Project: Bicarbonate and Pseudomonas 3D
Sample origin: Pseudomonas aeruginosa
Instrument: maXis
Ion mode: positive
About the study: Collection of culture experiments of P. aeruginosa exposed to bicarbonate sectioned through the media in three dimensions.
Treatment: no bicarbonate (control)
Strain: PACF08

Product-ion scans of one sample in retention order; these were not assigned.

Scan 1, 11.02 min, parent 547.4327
m/e | I
--- | ---
508.5497 | 100
125.0830 | 48
509.5583 | 48
545.6523 | 48
545.3910 | 47
109.0274 | 45
377.3974 | 42
209.1058 | 39
228.1918 | 39
446.2808 | 39
367.0469 | 37
508.4973 | 37
504.0605 | 36
486.3938 | 36

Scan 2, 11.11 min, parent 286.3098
m/e | I
--- | ---
175.0621 | 100
188.0704 | 35
186.0550 | 32
146.0593 | 22
147.0679 | 21
200.0711 | 15
176.0708 | 12
124.0899 | 11
148.0701 | 11
184.0763 | 10
187.0588 | 9
116.1039 | 9
256.1112 | 8
121.0715 | 8

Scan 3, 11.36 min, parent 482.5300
m/e | I
--- | ---
482.5311 | 100
254.2845 | 32
464.5221 | 31
480.5495 | 25
226.2510 | 13
282.3186 | 12
480.4646 | 12
465.5247 | 11
240.2716 | 10
81.0711 | 10
324.3702 | 10
258.1709 | 10
335.4160 | 8
480.0317 | 8

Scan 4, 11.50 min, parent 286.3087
m/e | I
--- | ---
175.0625 | 100
146.0589 | 61
186.0532 | 36
147.0688 | 31
188.0672 | 28
176.0658 | 17
187.0558 | 15
189.0743 | 13
124.0872 | 13
174.0520 | 11
182.0914 | 10
212.0699 | 9
203.0900 | 8
92.0642 | 8

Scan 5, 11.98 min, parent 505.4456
m/e | I
--- | ---
503.3944 | 100
324.1670 | 51
157.8226 | 50
291.2557 | 48
450.4374 | 47
503.3304 | 45
168.8412 | 44
109.0975 | 44
265.0403 | 44
97.0466 | 43
150.1056 | 43
447.0898 | 42
97.0721 | 41
417.3889 | 41

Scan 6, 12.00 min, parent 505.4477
m/e | I
--- | ---
191.1326 | 100
503.4079 | 88
192.0406 | 83
159.1212 | 72
207.0977 | 68
287.1990 | 68
502.4247 | 67
124.0840 | 66
266.2811 | 66
215.1031 | 63
281.1275 | 62
365.1816 | 60
460.3289 | 58
197.1285 | 57

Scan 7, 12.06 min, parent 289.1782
m/e | I
--- | ---
175.0621 | 100
188.0689 | 50
147.0670 | 35
176.0687 | 28
124.0858 | 26
202.0915 | 14
166.0986 | 12
203.1450 | 10
107.0644 | 10
191.1498 | 10
159.1794 | 10
187.0551 | 9
93.0722 | 9
141.0722 | 9

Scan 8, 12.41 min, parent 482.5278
m/e | I
--- | ---
482.5295 | 100
480.5456 | 36
464.5182 | 33
282.3140 | 16
465.5185 | 14
254.2833 | 13
258.2787 | 11
149.0287 | 10
226.2524 | 10
286.3044 | 10
242.2874 | 9
101.0665 | 8
333.2521 | 7
228.2510 | 7

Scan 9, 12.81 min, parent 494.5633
m/e | I
--- | ---
494.5627 | 100
254.2797 | 4
270.3137 | 4
270.2756 | 3
101.0696 | 3
438.1690 | 3
446.1481 | 3
298.3130 | 3
389.3708 | 3
427.2984 | 2
241.8409 | 2
85.0991 | 2
243.2514 | 2
246.8371 | 2

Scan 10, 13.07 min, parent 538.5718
m/e | I
--- | ---
264.2695 | 100
282.2858 | 49
536.5753 | 42
252.2690 | 30
256.2613 | 22
265.2707 | 18
284.2916 | 18
494.5369 | 16
270.3261 | 16
161.0257 | 14
217.1467 | 14
283.3144 | 13
238.2421 | 13
130.1033 | 12

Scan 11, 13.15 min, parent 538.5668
m/e | I
--- | ---
264.2674 | 100
265.2712 | 36
520.5027 | 17
282.2768 | 16
252.2674 | 15
536.6055 | 15
96.0878 | 12
111.1168 | 9
287.1157 | 9
122.1238 | 8
494.5227 | 8
266.0613 | 8
137.0172 | 8
343.2182 | 8

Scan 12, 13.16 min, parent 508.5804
m/e | I
--- | ---
508.5819 | 100
258.2713 | 21
202.1254 | 17
124.0857 | 16
83.0844 | 16
182.1881 | 16
424.2444 | 16
90.9709 | 16
149.0242 | 15
270.0643 | 15
365.2473 | 15
492.5436 | 15
239.0125 | 14
304.1306 | 14

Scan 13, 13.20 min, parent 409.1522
m/e | I
--- | ---
268.0628 | 100
270.0596 | 42
269.0578 | 35
229.0152 | 21
245.0578 | 20
271.0700 | 19
212.9988 | 19
247.1637 | 18
184.0705 | 18
231.0220 | 15
124.0892 | 14
253.1464 | 13
121.9651 | 13
142.0966 | 13

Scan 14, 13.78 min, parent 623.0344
m/e | I
--- | ---
623.0294 | 100
476.0764 | 75
473.7719 | 67
472.0558 | 65
543.7545 | 63
580.1171 | 61
589.0562 | 58
448.8793 | 55
530.7115 | 55
344.9662 | 53
536.3727 | 53
540.0048 | 53
596.7617 | 53
538.1696 | 52

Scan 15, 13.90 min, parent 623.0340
m/e | I
--- | ---
623.0317 | 100
558.0236 | 90
477.9875 | 89
604.7020 | 67
432.9930 | 54
527.3640 | 47
535.9116 | 46
559.0350 | 46
377.3270 | 46
454.3193 | 44
268.9937 | 41
460.3044 | 41
474.7798 | 40
201.8879 | 39
